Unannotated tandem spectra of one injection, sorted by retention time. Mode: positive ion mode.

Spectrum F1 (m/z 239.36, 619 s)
81.15	21
91.14	19
109.14	50
113.14	20
115.15	19
133.23	27
151.22	18
161.26	42
173.54	20
179.28	100
189.28	22
207.31	93
207.34	26
239.36	83

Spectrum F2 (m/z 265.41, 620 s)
81.15	31
93.16	21
95.18	25
107.19	19
137.20	30
173.54	27
180.35	37
189.31	19
207.34	23
208.38	20
217.34	18
226.40	100
235.37	32
249.40	22

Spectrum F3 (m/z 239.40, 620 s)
89.15	20
105.17	22
107.19	20
109.14	37
115.15	20
133.23	31
151.23	30
161.26	44
161.29	20
179.28	100
189.28	24
207.31	88
207.34	41
239.36	92

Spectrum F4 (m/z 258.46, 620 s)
55.11	6
69.14	6
81.15	12
83.17	12
95.18	10
97.20	8
107.19	9
121.22	8
163.31	22
173.30	8
180.35	22
181.34	10
198.38	5
226.40	100

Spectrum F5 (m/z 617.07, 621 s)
115.19	13
117.21	100
118.21	21
173.54	21
175.31	45
176.31	17
214.47	21
233.41	31
234.41	19
291.50	11
569.74	9
569.80	16
601.03	41
602.04	9

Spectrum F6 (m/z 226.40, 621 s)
55.11	46
81.15	49
83.17	54
85.04	34
95.18	40
107.19	34
118.10	82
121.22	30
141.14	29
162.13	32
163.31	43
180.35	100
208.38	33
226.40	96

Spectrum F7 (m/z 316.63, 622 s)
70.13	3
71.16	8
85.19	4
88.16	8
106.19	24
109.21	3
119.20	3
123.20	3
207.31	3
243.38	3
249.43	3
257.37	4
257.41	4
316.63	100

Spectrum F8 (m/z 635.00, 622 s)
92.11	7
144.21	19
159.23	15
173.54	18
176.21	8
191.24	100
193.26	16
245.30	8
334.44	16
342.59	9
459.75	32
460.75	8
602.95	12
635.00	17

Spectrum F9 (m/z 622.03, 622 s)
133.75	2
173.54	17
214.47	5
217.34	3
495.73	3
509.72	3
555.77	4
573.80	5
573.84	3
587.83	3
605.86	5
621.86	4
621.91	7
622.04	100

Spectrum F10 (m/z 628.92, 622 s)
109.17	9
131.20	100
132.20	12
147.26	8
151.23	11
173.54	60
214.47	8
499.69	8
517.68	8
517.72	8
549.74	16
563.78	8
581.80	11
613.87	12

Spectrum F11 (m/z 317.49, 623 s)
106.19	19
119.20	20
127.24	21
195.29	34
237.35	42
243.38	18
249.43	22
257.41	20
269.41	71
281.49	20
285.43	19
299.46	21
317.49	38
317.64	100

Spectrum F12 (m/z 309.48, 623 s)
59.11	60
93.16	22
109.21	100
119.20	21
121.22	22
127.24	26
153.21	56
217.34	22
249.40	34
277.42	33
277.49	28
291.48	23
295.45	23
309.48	25

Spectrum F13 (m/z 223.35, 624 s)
93.16	16
107.19	17
111.19	17
114.08	100
132.10	32
139.21	19
142.10	36
149.17	26
155.14	62
160.13	39
163.27	21
182.31	25
183.17	47
223.35	39

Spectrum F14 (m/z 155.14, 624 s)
55.11	11
67.12	17
73.01	24
73.15	22
79.13	8
91.04	10
95.14	7
95.18	17
97.16	8
114.08	18
114.20	100
155.22	10
155.24	15
155.31	31

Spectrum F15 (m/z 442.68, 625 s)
301.44	32
315.47	47
319.47	31
333.46	36
333.50	57
343.49	31
347.53	53
361.52	53
365.56	32
375.55	68
393.54	48
393.58	100
407.61	62
425.64	49

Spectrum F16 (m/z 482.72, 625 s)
173.54	40
327.48	46
373.54	45
401.56	44
405.59	68
415.59	56
415.62	40
433.62	100
433.65	65
447.65	44
447.68	66
451.64	42
465.67	67
465.71	49

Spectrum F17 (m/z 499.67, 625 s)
81.15	9
83.17	8
93.16	8
95.18	21
107.19	10
109.21	8
121.22	12
149.24	15
217.34	7
291.52	18
323.58	25
339.57	9
451.64	14
499.67	100

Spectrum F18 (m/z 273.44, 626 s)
67.12	13
83.13	13
109.21	14
111.15	62
111.19	17
135.25	21
145.25	14
153.28	44
163.27	60
181.30	79
191.30	78
209.32	60
227.35	100
241.38	14

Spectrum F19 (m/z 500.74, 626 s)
95.18	21
149.24	15
292.52	17
324.58	19
359.51	12
373.53	17
391.56	14
401.56	12
419.59	18
433.62	17
451.64	43
452.65	17
465.67	14
500.67	100

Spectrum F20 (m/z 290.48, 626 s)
109.21	9
111.15	30
111.19	6
121.22	5
135.25	9
145.24	7
153.28	22
163.27	29
173.27	6
181.30	46
191.30	50
209.32	19
227.35	100
241.38	50

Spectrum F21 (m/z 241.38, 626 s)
67.12	25
83.13	41
93.16	20
111.15	100
111.19	30
121.22	20
135.25	35
145.24	19
153.28	77
163.27	73
181.30	97
191.30	68
209.32	45
227.35	43

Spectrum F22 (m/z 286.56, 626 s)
57.13	4
58.12	18
71.16	2
118.20	20
286.56	100

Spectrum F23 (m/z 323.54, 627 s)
59.11	30
81.15	15
109.17	9
119.20	21
133.23	13
161.26	17
219.36	8
245.43	15
255.43	10
273.46	100
274.46	14
291.48	25
305.51	9
323.50	12

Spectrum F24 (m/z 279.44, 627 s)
121.18	7
135.18	6
145.25	5
159.27	9
173.30	5
201.33	15
205.33	6
219.27	45
219.36	19
220.28	5
247.38	38
261.41	5
279.37	100
279.44	18

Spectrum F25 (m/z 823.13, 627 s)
146.85	16
173.55	20
316.63	21
371.56	14
404.24	12
436.74	13
457.41	12
562.94	14
651.71	12
689.00	15
772.60	15
805.10	29
806.11	17
823.13	100

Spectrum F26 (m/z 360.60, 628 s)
85.15	22
93.16	23
151.23	18
173.30	28
215.36	48
233.38	100
234.39	16
247.41	29
261.41	26
279.44	36
293.47	22
307.53	30
311.49	29
360.65	17

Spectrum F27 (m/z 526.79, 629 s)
173.54	17
399.58	18
417.60	16
431.63	14
445.63	16
459.66	18
477.65	17
477.69	34
478.69	13
491.71	19
508.87	35
509.71	11
509.74	15
526.90	100

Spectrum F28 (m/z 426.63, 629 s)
285.39	38
299.42	39
317.45	67
317.49	36
331.48	37
345.48	45
345.51	46
349.51	52
359.54	35
377.53	100
377.57	82
391.56	35
409.59	63
409.63	35

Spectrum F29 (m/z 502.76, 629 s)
301.44	41
329.46	45
333.50	38
343.49	39
361.52	46
375.55	40
389.54	48
403.57	47
421.60	88
422.61	38
435.63	59
453.63	49
453.66	100
454.67	39

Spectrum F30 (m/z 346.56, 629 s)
95.14	7
163.27	6
205.33	17
219.36	9
223.35	8
237.38	38
238.39	5
247.38	87
248.38	12
265.41	17
279.44	100
280.44	18
297.46	9
311.49	11

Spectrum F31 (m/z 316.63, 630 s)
70.13	3
71.16	6
85.19	4
88.16	11
106.19	25
316.63	100
316.68	1

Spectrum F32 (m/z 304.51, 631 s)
81.15	20
95.18	12
125.18	16
135.25	16
149.28	11
159.27	38
177.30	93
179.32	10
205.33	12
209.36	100
223.35	12
237.38	9
255.41	29
287.47	8

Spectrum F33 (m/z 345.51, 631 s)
95.18	12
121.22	12
173.54	12
205.33	19
219.36	12
237.38	43
247.38	76
265.41	18
279.44	100
297.46	17
311.49	13
315.49	14
345.51	13
345.55	11

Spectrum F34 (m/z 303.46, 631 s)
81.15	27
95.18	18
125.18	13
133.23	14
135.25	15
159.27	44
177.30	92
205.33	21
209.36	100
243.38	15
255.41	35
303.46	19
303.50	13
303.61	64

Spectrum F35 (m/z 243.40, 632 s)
81.15	10
95.18	11
105.17	8
119.20	12
123.20	12
133.23	9
147.26	14
161.29	45
171.29	7
179.32	20
189.31	13
207.34	100
225.37	22
243.40	16

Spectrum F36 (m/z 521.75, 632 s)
413.60	22
441.59	20
441.63	22
445.63	21
445.66	21
455.66	32
473.65	48
473.69	49
487.72	44
505.71	27
505.74	47
521.71	67
521.75	100
521.79	20

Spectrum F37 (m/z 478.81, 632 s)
95.18	5
254.54	5
266.55	7
284.58	47
285.58	8
302.61	36
303.61	5
326.63	10
344.66	8
367.67	9
429.62	5
442.75	6
460.78	13
478.81	100

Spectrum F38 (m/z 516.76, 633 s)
173.55	59
375.52	40
389.58	42
407.57	43
435.60	46
435.63	37
449.63	36
449.66	55
467.65	100
467.69	75
468.66	43
481.72	45
516.74	33
516.85	48

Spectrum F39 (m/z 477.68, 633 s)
266.55	13
284.58	100
302.61	79
326.63	23
344.66	15
367.67	15
383.57	17
429.62	22
442.76	14
443.65	15
460.78	32
461.68	23
477.68	53
477.72	27

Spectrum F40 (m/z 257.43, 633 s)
81.15	7
95.18	8
105.17	7
119.20	12
123.20	11
133.23	8
147.26	6
161.29	46
179.32	23
189.31	14
207.34	100
225.37	20
239.40	7
243.40	21

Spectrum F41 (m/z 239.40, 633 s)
57.09	38
81.15	42
95.18	33
105.17	36
119.20	31
121.22	31
133.23	28
161.29	100
175.32	27
179.32	29
189.31	33
207.34	96
211.38	55
239.40	97

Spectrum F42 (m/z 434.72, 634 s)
95.18	7
97.20	6
102.16	8
134.16	28
136.18	12
217.41	16
235.44	17
267.50	7
284.54	7
299.55	17
402.67	100
403.67	18
434.72	15
434.76	13

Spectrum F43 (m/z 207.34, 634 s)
81.15	19
85.04	68
91.14	17
95.18	20
105.17	25
119.20	45
123.20	23
126.11	16
133.23	25
147.26	15
161.29	100
179.32	19
189.31	22
207.34	62

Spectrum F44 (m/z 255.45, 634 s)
69.14	29
95.18	37
107.19	36
109.21	54
111.15	36
121.22	34
135.25	35
139.21	32
159.27	36
177.30	73
179.32	33
191.37	63
219.39	37
237.42	100

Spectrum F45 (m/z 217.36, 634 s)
55.11	64
67.12	12
69.10	8
79.13	9
81.15	11
83.17	34
93.16	9
97.20	94
107.19	32
125.22	100
135.21	18
153.24	20
157.28	12
203.33	75

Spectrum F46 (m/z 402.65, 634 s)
99.14	30
167.24	46
173.27	28
205.33	30
233.35	31
261.37	41
293.43	49
303.46	100
321.45	47
325.49	31
335.52	97
353.51	79
353.55	32
402.67	32

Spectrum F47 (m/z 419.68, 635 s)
71.16	4
95.18	4
109.21	4
125.22	4
137.18	100
138.19	4
347.53	4
359.54	4
387.62	26
388.63	5
403.61	4
419.58	4
419.62	12
419.68	41

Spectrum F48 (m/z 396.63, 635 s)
153.24	14
209.36	25
273.46	24
291.48	21
301.48	26
305.44	29
319.47	13
319.51	18
347.53	100
348.53	18
361.56	14
365.56	18
379.59	71
380.59	14

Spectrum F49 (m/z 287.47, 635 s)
67.12	20
81.15	28
93.16	15
95.18	22
111.15	23
135.25	24
139.21	21
149.28	15
159.27	66
177.30	100
205.33	16
209.36	67
223.35	30
287.49	14

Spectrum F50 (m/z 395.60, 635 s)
191.30	29
209.36	20
231.37	26
249.40	23
273.46	24
291.48	18
301.48	28
305.44	25
319.51	17
347.49	19
347.53	100
363.54	20
379.59	76
395.60	21

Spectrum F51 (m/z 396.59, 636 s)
209.36	21
273.46	25
287.41	19
291.48	23
301.48	28
305.44	33
319.47	19
319.51	19
347.49	25
347.53	100
348.53	18
361.56	22
379.55	20
379.59	64

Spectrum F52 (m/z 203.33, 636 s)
55.07	8
55.11	86
67.12	11
79.13	11
81.15	13
83.17	42
93.16	8
97.20	96
107.19	31
125.22	100
135.21	14
153.24	17
157.28	9
203.33	38

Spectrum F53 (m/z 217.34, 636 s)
55.11	53
79.13	14
81.15	8
83.17	33
93.16	9
97.20	81
107.19	29
125.22	100
135.21	21
153.24	15
157.28	10
185.30	19
203.33	54
217.34	9

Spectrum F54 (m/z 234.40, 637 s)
55.11	16
97.20	37
107.19	15
108.07	29
125.22	54
135.21	9
146.85	10
173.54	14
185.30	28
193.31	15
203.33	88
234.38	11
234.42	12
234.45	100

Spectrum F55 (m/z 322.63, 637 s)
81.15	7
86.18	32
95.18	4
109.17	5
173.55	5
196.40	22
203.31	4
245.40	5
263.43	5
273.46	5
291.45	5
291.48	5
305.48	5
322.63	100

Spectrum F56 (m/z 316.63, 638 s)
70.13	4
71.16	5
85.19	3
88.16	10
106.19	23
316.63	100
316.67	1
316.68	1

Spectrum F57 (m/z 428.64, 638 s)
289.37	13
290.37	12
303.46	10
316.41	13
317.41	19
321.49	10
349.51	9
363.54	13
372.52	17
373.53	100
374.52	27
380.55	10
381.53	10
381.57	20

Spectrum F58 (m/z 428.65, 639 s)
273.32	4
288.36	4
289.37	4
316.41	7
319.47	1
347.49	2
351.53	1
361.52	1
372.53	23
373.53	4
379.55	3
385.55	1
411.61	1
428.64	100

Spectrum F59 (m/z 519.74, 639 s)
121.22	13
227.33	14
443.64	14
453.64	18
471.67	31
485.73	18
487.72	15
503.73	25
503.76	22
519.74	100
519.77	58
519.81	17
519.86	16
519.90	19

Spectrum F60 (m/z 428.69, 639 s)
273.32	3
287.41	2
288.36	4
289.37	4
301.44	2
316.41	7
319.47	2
333.50	2
347.49	2
372.53	24
373.53	6
379.55	3
411.61	2
428.64	100

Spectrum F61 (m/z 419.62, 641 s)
137.18	100
149.17	13
173.54	10
281.43	9
327.48	13
341.51	12
359.54	11
369.54	9
387.56	18
387.62	9
403.61	11
419.58	17
419.62	45
419.68	42

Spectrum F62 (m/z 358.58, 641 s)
81.15	22
99.14	100
207.31	28
225.34	17
231.37	18
263.43	20
281.42	38
291.45	25
291.48	27
299.46	21
309.48	37
323.51	22
358.63	19
358.65	39

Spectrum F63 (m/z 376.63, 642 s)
95.18	6
153.24	5
173.54	7
243.40	13
292.49	7
293.48	8
299.46	7
302.49	13
317.49	6
327.48	5
345.51	11
359.54	9
376.63	100
376.69	10

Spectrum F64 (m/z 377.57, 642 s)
95.18	19
109.21	19
165.25	18
173.54	30
243.40	61
285.43	18
299.46	21
301.44	16
327.48	17
345.51	31
377.53	25
377.57	43
377.64	100
377.70	29

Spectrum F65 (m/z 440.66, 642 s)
73.14	62
145.23	100
285.43	18
299.42	18
313.45	18
331.48	24
345.51	20
359.51	22
363.54	29
373.54	23
391.56	57
405.59	23
423.62	27
440.73	25

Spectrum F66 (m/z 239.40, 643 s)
57.09	46
81.15	25
95.18	30
119.20	29
121.22	22
133.23	19
147.26	22
161.29	38
179.32	63
189.31	27
207.34	76
211.38	43
221.37	25
239.40	100

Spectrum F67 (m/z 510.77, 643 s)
173.54	12
369.54	10
383.57	10
401.59	12
415.62	9
429.58	9
429.62	9
443.65	14
461.64	18
461.67	23
475.70	10
492.86	21
493.73	16
510.89	100

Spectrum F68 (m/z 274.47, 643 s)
119.20	9
133.23	6
147.26	10
161.29	31
179.32	48
189.31	18
207.34	100
211.38	6
225.37	10
239.40	57
243.40	18
257.43	16
274.52	53
274.55	32

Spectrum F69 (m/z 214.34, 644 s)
57.13	30
71.16	16
102.10	100
173.34	2
173.55	3
214.34	52
214.47	5

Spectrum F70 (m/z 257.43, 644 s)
81.15	12
95.18	16
105.17	10
119.20	19
133.23	10
147.26	15
161.29	45
179.32	47
189.31	24
207.34	100
216.34	11
225.37	18
239.40	26
243.40	18

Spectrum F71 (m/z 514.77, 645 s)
173.54	61
373.53	36
387.56	34
401.56	32
405.59	55
415.59	39
419.62	34
433.62	65
447.65	43
465.64	35
465.67	100
466.68	32
479.70	41
497.73	36

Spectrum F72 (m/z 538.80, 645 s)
429.62	8
439.61	7
457.64	10
471.67	8
471.70	8
489.70	21
489.73	11
490.70	8
503.73	10
503.76	8
521.75	11
521.79	7
538.91	7
538.96	100

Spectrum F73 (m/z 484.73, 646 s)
173.55	39
325.47	35
357.52	46
375.55	50
385.55	34
403.57	53
407.61	32
417.60	51
417.64	34
435.60	31
435.63	100
436.64	33
449.66	44
467.69	55

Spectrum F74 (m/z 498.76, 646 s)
331.48	32
359.51	36
373.53	38
391.56	35
401.56	35
405.59	34
419.59	53
423.62	32
433.62	37
433.65	46
451.64	100
451.68	41
452.65	40
465.71	32

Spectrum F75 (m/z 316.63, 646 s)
70.13	4
71.16	3
85.19	2
88.16	10
106.19	21
316.63	100
316.67	1
316.68	1

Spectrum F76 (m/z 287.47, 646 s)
93.16	10
97.16	17
113.17	13
125.18	14
135.25	11
153.28	73
159.27	12
163.27	10
177.30	28
187.30	15
195.33	11
205.33	46
223.35	63
241.38	100

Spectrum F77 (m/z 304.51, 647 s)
97.16	5
113.17	5
125.18	5
153.28	29
159.27	5
177.30	13
187.30	6
195.33	6
205.33	24
223.35	27
241.38	100
242.39	6
255.41	38
304.60	6

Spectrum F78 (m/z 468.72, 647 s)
306.58	38
343.49	39
361.52	55
375.55	33
389.55	57
393.58	42
403.58	45
403.61	42
421.60	100
421.64	63
435.63	36
435.67	36
453.66	43
453.70	34

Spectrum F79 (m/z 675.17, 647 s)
115.19	11
117.21	100
118.21	5
158.27	6
173.54	18
175.31	64
176.31	6
210.43	7
233.41	31
291.51	14
349.61	8
658.13	18
659.13	8
675.17	30

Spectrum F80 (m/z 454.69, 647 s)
129.22	25
173.54	26
285.43	26
313.45	27
327.48	40
345.51	43
359.54	37
373.53	38
377.57	35
387.56	44
405.56	26
405.59	100
419.62	39
437.65	54

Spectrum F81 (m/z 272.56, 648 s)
57.13	15
62.12	15
71.16	7
81.15	3
85.19	4
111.15	4
173.54	5
173.55	4
191.30	3
213.34	5
237.42	4
240.41	4
272.53	4
272.56	100

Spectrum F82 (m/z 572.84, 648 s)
95.18	5
119.20	4
128.20	4
173.54	12
179.28	4
431.60	5
473.65	5
477.69	4
491.68	4
505.71	6
523.74	11
524.74	4
572.82	4
572.96	100

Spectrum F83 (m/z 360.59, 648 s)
95.18	10
123.20	9
233.38	16
251.41	10
261.41	100
262.41	14
279.44	24
283.45	9
293.47	53
294.47	11
311.49	14
325.52	9
329.50	13
360.65	26

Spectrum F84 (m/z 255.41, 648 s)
93.16	36
95.18	38
102.10	47
121.22	50
135.25	37
153.28	83
177.30	49
195.33	39
205.33	53
214.34	62
223.35	93
237.42	49
241.38	100
255.53	51

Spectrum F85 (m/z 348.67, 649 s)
70.13	33
229.35	6
257.37	7
257.41	5
271.40	5
271.44	4
289.43	4
289.47	6
299.46	4
317.45	6
317.49	10
348.53	4
348.63	7
348.67	100

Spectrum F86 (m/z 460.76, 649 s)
67.12	10
81.15	24
95.18	22
109.21	14
261.48	9
293.54	28
325.60	13
379.55	10
428.71	100
429.62	15
429.71	25
460.66	10
460.77	17
460.80	16

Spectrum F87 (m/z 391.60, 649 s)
149.17	100
173.54	32
271.40	20
299.42	24
299.46	23
313.49	22
331.48	19
331.52	21
359.50	27
359.54	29
375.55	22
391.56	48
391.60	51
391.72	20

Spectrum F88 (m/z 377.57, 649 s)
69.10	29
119.20	24
243.38	30
285.43	29
299.46	30
317.49	32
327.48	28
336.66	53
345.51	54
361.56	24
377.53	27
377.57	86
377.61	34
377.70	100

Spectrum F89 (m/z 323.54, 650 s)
81.15	53
107.19	18
109.17	43
119.20	28
121.22	17
131.22	16
145.25	29
147.23	24
161.26	20
217.37	20
273.46	100
291.48	65
305.51	56
323.54	30

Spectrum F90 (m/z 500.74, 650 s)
89.15	100
145.27	85
173.55	40
188.31	60
301.44	37
361.52	39
387.60	42
393.58	42
403.57	52
421.60	76
435.63	64
453.66	96
454.67	56
471.67	47

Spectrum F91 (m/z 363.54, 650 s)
109.21	31
121.22	31
163.27	43
191.30	33
223.35	42
251.38	100
265.41	33
273.42	37
283.43	49
287.45	62
287.47	44
315.47	50
333.50	66
347.53	39

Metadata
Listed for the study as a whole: Synechococcus, environmental samples
Mass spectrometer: Orbitrap ID-X
Extract: PPL solid-phase extraction
Method: Orbitrap ID-X, positive mode, MS2
Study: DOM Interlab-LCMS 2021 - lab13
Repository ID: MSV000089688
